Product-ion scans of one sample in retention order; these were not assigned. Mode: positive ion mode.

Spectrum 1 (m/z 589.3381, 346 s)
x = [131.0675, 133.0852, 177.1118, 195.1231, 218.1165, 243.1246, 261.1595, 271.0914, 276.1371, 466.2067];
h = [17, 100, 46, 13, 25, 14, 17, 14, 22, 19];

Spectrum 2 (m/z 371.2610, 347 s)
x = [130.0852, 143.1173, 147.1123, 152.1429, 171.1127, 173.0957, 185.1648, 213.1598, 260.1970, 359.2645];
h = [17, 100, 32, 18, 46, 14, 36, 34, 41, 16];

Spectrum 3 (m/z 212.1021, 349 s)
x = [98.0592, 105.0328, 115.0532, 123.0670, 128.0611, 134.0960, 156.0804, 162.0918, 166.0860, 170.0964];
h = [40, 33, 36, 51, 38, 31, 47, 100, 77, 40];

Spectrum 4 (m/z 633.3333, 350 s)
x = [113.0584, 133.0851, 155.0695, 177.1121, 199.0969, 221.1377, 239.1499, 283.1745, 287.1485, 633.3406];
h = [7, 100, 8, 40, 7, 10, 8, 7, 7, 34];

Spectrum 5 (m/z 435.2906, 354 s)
x = [133.0847, 143.1172, 171.1128, 185.1650, 213.1596, 257.1605, 258.1453, 270.1811, 388.2551, 435.2946];
h = [20, 79, 65, 25, 22, 17, 17, 24, 24, 100];

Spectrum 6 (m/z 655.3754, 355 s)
x = [131.0705, 133.0850, 155.0703, 177.1121, 195.1225, 283.1740, 287.1482, 327.2015, 371.2273, 415.2546];
h = [8, 100, 8, 38, 9, 7, 9, 8, 7, 8];

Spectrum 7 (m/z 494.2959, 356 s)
x = [102.0666, 124.0802, 133.0856, 155.0986, 177.1122, 199.1254, 221.1377, 243.1498, 448.2762, 492.2565];
h = [29, 34, 100, 42, 55, 15, 22, 12, 14, 10];

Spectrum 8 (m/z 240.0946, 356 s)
x = [103.0527, 105.0688, 133.0867, 135.0915, 156.0814, 194.1177, 198.1265, 213.1401, 214.1465, 226.1254];
h = [39, 38, 33, 40, 100, 98, 36, 40, 37, 40];

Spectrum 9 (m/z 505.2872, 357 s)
x = [133.0855, 144.0774, 166.0897, 177.1119, 258.0701, 396.1526, 501.2600, 501.9300, 503.2656, 503.6012];
h = [85, 17, 24, 26, 28, 11, 14, 16, 100, 77];

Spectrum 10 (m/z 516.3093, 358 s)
x = [102.0663, 124.0795, 133.0853, 155.0988, 177.1125, 199.1253, 221.1383, 243.1518, 471.2647, 472.2685];
h = [34, 31, 100, 35, 54, 22, 22, 11, 38, 15];

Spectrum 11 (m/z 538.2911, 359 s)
x = [102.0663, 124.0798, 133.0850, 144.0758, 166.0903, 177.1131, 188.1031, 221.1382, 535.8190, 538.2959];
h = [6, 7, 23, 6, 6, 10, 4, 3, 4, 100];

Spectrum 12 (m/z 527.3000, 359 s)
x = [133.0853, 144.0768, 155.0984, 166.0898, 177.1122, 188.1033, 210.1163, 232.1293, 254.1425, 527.3040];
h = [100, 65, 14, 49, 49, 42, 30, 16, 22, 14];

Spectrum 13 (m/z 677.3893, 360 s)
x = [133.0854, 134.0878, 175.0954, 177.1122, 221.1374, 239.1477, 265.1658, 283.1742, 327.2010, 331.1756];
h = [100, 9, 9, 47, 11, 14, 10, 11, 8, 8];

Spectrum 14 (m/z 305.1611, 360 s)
x = [129.0685, 236.1069, 242.0961, 244.1119, 260.1071, 269.1198, 284.1433, 285.1469, 302.1539, 303.1573];
h = [3, 6, 5, 6, 6, 6, 12, 3, 100, 24];

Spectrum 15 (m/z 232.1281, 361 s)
x = [100.0746, 105.0693, 120.0800, 129.0693, 130.0656, 131.0728, 136.0754, 137.0829, 146.0953, 228.1380];
h = [46, 28, 37, 57, 21, 26, 56, 100, 33, 33];

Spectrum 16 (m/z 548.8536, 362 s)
x = [133.0853, 144.0765, 166.0903, 177.1120, 188.1033, 210.1173, 221.1393, 232.1289, 244.1334, 548.8569];
h = [100, 63, 57, 46, 51, 24, 32, 27, 33, 19];

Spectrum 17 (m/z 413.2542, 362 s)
x = [124.0749, 226.1228, 244.1344, 246.0956, 259.1242, 274.0887, 327.1542, 330.1949, 369.1927, 413.2570];
h = [46, 100, 42, 39, 54, 39, 39, 43, 49, 40];

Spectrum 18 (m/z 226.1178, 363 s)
x = [115.0531, 128.0615, 129.0690, 136.0750, 137.0827, 150.0907, 156.0802, 170.0965, 198.0914, 198.1276];
h = [42, 56, 50, 48, 100, 26, 50, 50, 83, 47];

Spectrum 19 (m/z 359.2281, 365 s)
x = [105.0325, 105.0688, 110.0965, 164.0965, 212.1062, 226.1462, 255.1497, 256.1546, 315.1857, 343.1786];
h = [5, 6, 6, 7, 5, 6, 100, 15, 11, 23];

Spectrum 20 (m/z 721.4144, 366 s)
x = [131.0707, 133.0856, 134.0886, 175.0947, 177.1118, 221.1379, 232.1322, 239.1499, 275.1747, 327.2029];
h = [12, 100, 10, 9, 37, 14, 10, 9, 12, 9];

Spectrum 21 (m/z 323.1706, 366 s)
x = [103.0523, 105.0324, 105.0676, 129.0692, 131.0523, 208.1201, 211.1242, 212.1311, 320.1463, 321.1961];
h = [19, 43, 23, 19, 21, 26, 42, 18, 20, 100];

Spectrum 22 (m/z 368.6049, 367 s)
x = [128.0692, 129.0688, 142.0261, 243.0759, 283.0888, 294.0613, 321.1598, 325.1451, 326.1472, 366.1532];
h = [14, 26, 71, 27, 20, 17, 52, 100, 22, 14];

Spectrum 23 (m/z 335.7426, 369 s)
x = [129.1015, 130.0857, 147.1126, 171.1492, 185.1647, 199.1446, 213.1593, 260.1971, 332.1648, 333.1677];
h = [24, 32, 56, 78, 49, 37, 49, 62, 100, 46];

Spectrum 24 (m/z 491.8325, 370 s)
x = [133.0848, 185.1280, 213.1592, 232.1333, 256.2022, 258.1443, 275.1729, 284.1962, 388.2558, 491.8370];
h = [10, 40, 9, 12, 11, 10, 16, 19, 18, 100];

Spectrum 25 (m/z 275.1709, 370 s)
x = [120.0800, 126.0907, 128.0612, 129.0692, 131.0517, 131.0844, 146.0960, 156.1015, 232.1331, 233.1365];
h = [7, 8, 4, 15, 8, 11, 10, 4, 100, 14];

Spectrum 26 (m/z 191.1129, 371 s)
x = [106.0641, 107.0594, 108.0796, 118.0641, 135.0548, 135.0910, 163.0866, 163.1223, 164.0895];
h = [4, 8, 7, 8, 3, 15, 100, 2, 10];

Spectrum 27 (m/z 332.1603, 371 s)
x = [130.0851, 147.1113, 148.0992, 149.1059, 161.1072, 185.1642, 209.1106, 288.1020, 329.1681, 330.1700];
h = [17, 21, 14, 24, 50, 18, 68, 25, 100, 28];

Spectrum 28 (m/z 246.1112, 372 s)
x = [115.0531, 129.0684, 141.0688, 156.0800, 170.0964, 198.0908, 198.1268, 224.1072, 226.1223, 227.1246];
h = [7, 14, 7, 11, 8, 17, 14, 12, 100, 22];

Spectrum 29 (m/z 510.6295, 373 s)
x = [133.0857, 228.0977, 232.1331, 233.1656, 275.1751, 327.1667, 388.2563, 426.2348, 467.2315, 487.3263];
h = [92, 50, 88, 76, 67, 80, 100, 51, 35, 35];

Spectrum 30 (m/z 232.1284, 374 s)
x = [97.0641, 103.0536, 107.0595, 108.0796, 121.0747, 126.0906, 129.0688, 135.0553, 149.0701, 156.0806];
h = [15, 42, 17, 37, 56, 100, 17, 32, 25, 44];

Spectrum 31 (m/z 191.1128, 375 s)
x = [103.0537, 106.0638, 107.0590, 108.0799, 118.0640, 134.0181, 135.0910, 147.0254, 163.0865, 164.0892];
h = [4, 5, 5, 7, 8, 7, 13, 5, 100, 12];

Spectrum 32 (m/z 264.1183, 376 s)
x = [107.0480, 120.0439, 120.0795, 121.0750, 129.0685, 130.0851, 135.0434, 149.0698, 175.0862, 218.1161];
h = [100, 9, 7, 12, 12, 10, 53, 7, 19, 20];

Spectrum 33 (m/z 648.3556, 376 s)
x = [102.0663, 124.0799, 133.0852, 155.0987, 177.1125, 199.1249, 221.1382, 232.1334, 275.1754, 648.3613];
h = [16, 21, 100, 16, 46, 17, 20, 35, 27, 46];

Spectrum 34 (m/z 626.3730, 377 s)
x = [124.0797, 133.0848, 155.0981, 177.1120, 199.1244, 221.1381, 232.1326, 265.1622, 275.1754, 276.1758];
h = [15, 64, 21, 29, 14, 15, 100, 11, 69, 11];

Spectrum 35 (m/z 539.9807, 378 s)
x = [102.0662, 124.0799, 133.0854, 146.0936, 177.1126, 199.1253, 221.1381, 232.1329, 233.1368, 275.1761];
h = [14, 12, 59, 15, 27, 11, 13, 100, 17, 86];

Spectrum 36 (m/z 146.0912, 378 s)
x = [103.0533, 115.0543, 117.0568, 118.0650, 127.0535, 128.0616, 129.0695, 130.0645, 131.0499, 131.0716];
h = [28, 16, 50, 25, 23, 100, 63, 76, 16, 46];

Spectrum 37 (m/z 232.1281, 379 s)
x = [98.0225, 103.0533, 104.0604, 108.0794, 126.0907, 129.0688, 144.0805, 154.0863, 156.0799, 178.0777];
h = [14, 41, 14, 45, 100, 17, 13, 12, 50, 15];

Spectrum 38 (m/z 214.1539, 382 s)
x = [98.0600, 105.0335, 114.0904, 115.0522, 116.0610, 120.0798, 128.0609, 129.0707, 130.0652, 131.0842];
h = [59, 44, 71, 41, 100, 55, 50, 72, 54, 64];

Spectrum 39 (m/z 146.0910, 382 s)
x = [103.0533, 104.0571, 105.0525, 107.0702, 117.0569, 119.0703, 127.0534, 128.0610, 129.0687, 130.0651];
h = [79, 23, 31, 23, 33, 26, 24, 75, 67, 100];

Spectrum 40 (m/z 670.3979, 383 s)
x = [102.0666, 124.0796, 133.0853, 155.0986, 177.1123, 221.1381, 232.1333, 275.1755, 317.1642, 330.1487];
h = [19, 32, 100, 20, 86, 24, 60, 26, 33, 21];

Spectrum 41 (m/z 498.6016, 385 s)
x = [133.0851, 144.0762, 166.0898, 177.1132, 188.1035, 232.1301, 491.2801, 496.6009, 496.9419, 498.6064];
h = [12, 9, 11, 5, 8, 5, 5, 11, 7, 100];

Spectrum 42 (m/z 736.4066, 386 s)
x = [133.0855, 144.0763, 155.0994, 166.0898, 177.1122, 188.1028, 199.1258, 221.1381, 734.4337, 736.4116];
h = [48, 7, 10, 11, 18, 9, 7, 10, 8, 100];

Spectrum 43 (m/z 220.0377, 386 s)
x = [103.0533, 115.0535, 130.0648, 134.0179, 135.0238, 136.0133, 191.0856, 202.0322, 203.0361, 218.1902];
h = [10, 10, 8, 100, 11, 8, 16, 69, 9, 10];

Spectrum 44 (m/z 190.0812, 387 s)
x = [103.0525, 128.0614, 129.0685, 130.0652, 131.0722, 144.0799, 146.0971, 155.0600, 163.0866, 164.1072];
h = [21, 85, 76, 99, 100, 15, 19, 16, 51, 27];

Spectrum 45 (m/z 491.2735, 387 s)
x = [102.0664, 124.0800, 133.0853, 146.0932, 155.0986, 177.1121, 199.1252, 221.1383, 243.1511, 265.1649];
h = [44, 43, 100, 30, 48, 73, 30, 38, 16, 10];

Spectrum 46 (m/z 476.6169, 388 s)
x = [102.0668, 124.0800, 133.0851, 146.0931, 155.0981, 177.1122, 199.1259, 221.1383, 243.1511, 457.1431];
h = [47, 45, 100, 29, 46, 58, 17, 20, 18, 11];

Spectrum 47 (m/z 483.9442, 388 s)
x = [102.0662, 103.0378, 124.0798, 133.0853, 144.0754, 146.0933, 166.0898, 177.1121, 188.1029, 482.1726];
h = [29, 20, 45, 100, 23, 26, 23, 48, 24, 38];

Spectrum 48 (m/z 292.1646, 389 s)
x = [105.0323, 107.0483, 108.0797, 117.0684, 121.0276, 124.0749, 199.0857, 216.0123, 217.0963, 234.0217];
h = [100, 17, 9, 8, 18, 11, 15, 37, 14, 17];

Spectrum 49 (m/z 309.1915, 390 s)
x = [97.0750, 99.0904, 120.0801, 128.0614, 129.0692, 131.0729, 134.0958, 146.0958, 266.1177, 292.1693];
h = [26, 21, 20, 13, 97, 15, 14, 100, 33, 28];

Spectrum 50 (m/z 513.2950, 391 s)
x = [124.0802, 133.0856, 144.0764, 146.0928, 155.0982, 166.0898, 177.1127, 188.1033, 210.1157, 221.1387];
h = [28, 100, 40, 21, 20, 50, 58, 33, 28, 22];

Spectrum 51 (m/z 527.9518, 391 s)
x = [102.0664, 124.0801, 133.0854, 144.0765, 166.0898, 177.1123, 188.1035, 210.1167, 221.1389, 527.9575];
h = [22, 22, 76, 39, 33, 44, 31, 21, 23, 100];

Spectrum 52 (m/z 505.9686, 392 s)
x = [102.0664, 124.0796, 133.0852, 146.0931, 155.0985, 177.1119, 199.1258, 221.1387, 243.1523, 265.1647];
h = [31, 26, 100, 22, 45, 70, 35, 36, 19, 12];

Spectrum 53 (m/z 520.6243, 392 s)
x = [102.0665, 124.0798, 133.0854, 146.0933, 155.0988, 177.1122, 199.1254, 221.1386, 243.1521, 265.1648];
h = [37, 37, 100, 25, 47, 71, 31, 37, 19, 15];

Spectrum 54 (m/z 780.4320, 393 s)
x = [102.0658, 133.0854, 146.0928, 155.0991, 177.1120, 199.1251, 221.1392, 243.1491, 265.1641, 780.4374];
h = [14, 100, 12, 13, 59, 16, 24, 14, 12, 66];

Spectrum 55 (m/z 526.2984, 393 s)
x = [102.0665, 124.0803, 133.0851, 144.0766, 146.0926, 155.0988, 166.0898, 177.1121, 188.1037, 221.1381];
h = [36, 27, 100, 45, 22, 28, 49, 70, 38, 31];

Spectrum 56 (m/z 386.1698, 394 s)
x = [100.0210, 112.0748, 130.0643, 131.0852, 163.0870, 203.0490, 248.1437, 285.1056, 299.1541, 323.1186];
h = [48, 51, 83, 58, 42, 37, 37, 85, 96, 100];

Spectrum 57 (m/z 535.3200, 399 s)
x = [102.0669, 124.0792, 133.0854, 146.0932, 155.0983, 177.1126, 199.1256, 221.1393, 243.1510, 444.7406];
h = [34, 56, 100, 23, 42, 63, 26, 26, 21, 9];

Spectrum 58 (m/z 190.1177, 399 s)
x = [103.0534, 105.0686, 117.0688, 128.0611, 129.0693, 130.0652, 131.0723, 146.0956, 147.0802, 162.1276];
h = [18, 54, 15, 62, 100, 45, 44, 40, 20, 14];

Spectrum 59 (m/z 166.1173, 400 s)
x = [103.0536, 104.0576, 117.0681, 120.0794, 121.0833, 122.0843, 124.0754, 128.0607, 129.0681, 155.0582];
h = [100, 25, 14, 56, 15, 13, 18, 16, 18, 12];

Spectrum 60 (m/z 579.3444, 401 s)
x = [102.0664, 124.0797, 133.0854, 146.0933, 155.0988, 177.1123, 199.1252, 221.1387, 243.1516, 265.1646];
h = [36, 39, 100, 26, 41, 69, 30, 40, 21, 18];

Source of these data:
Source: Photorhabdus or Xenorhabdus
Instrument: impact
Preparation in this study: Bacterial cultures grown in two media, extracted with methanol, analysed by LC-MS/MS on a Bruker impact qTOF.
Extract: methanol
Method: Bruker impact qTOF LC-MS/MS
Material: bacterial culture extract
Dataset: PhotoXeno Thai screen
Tags: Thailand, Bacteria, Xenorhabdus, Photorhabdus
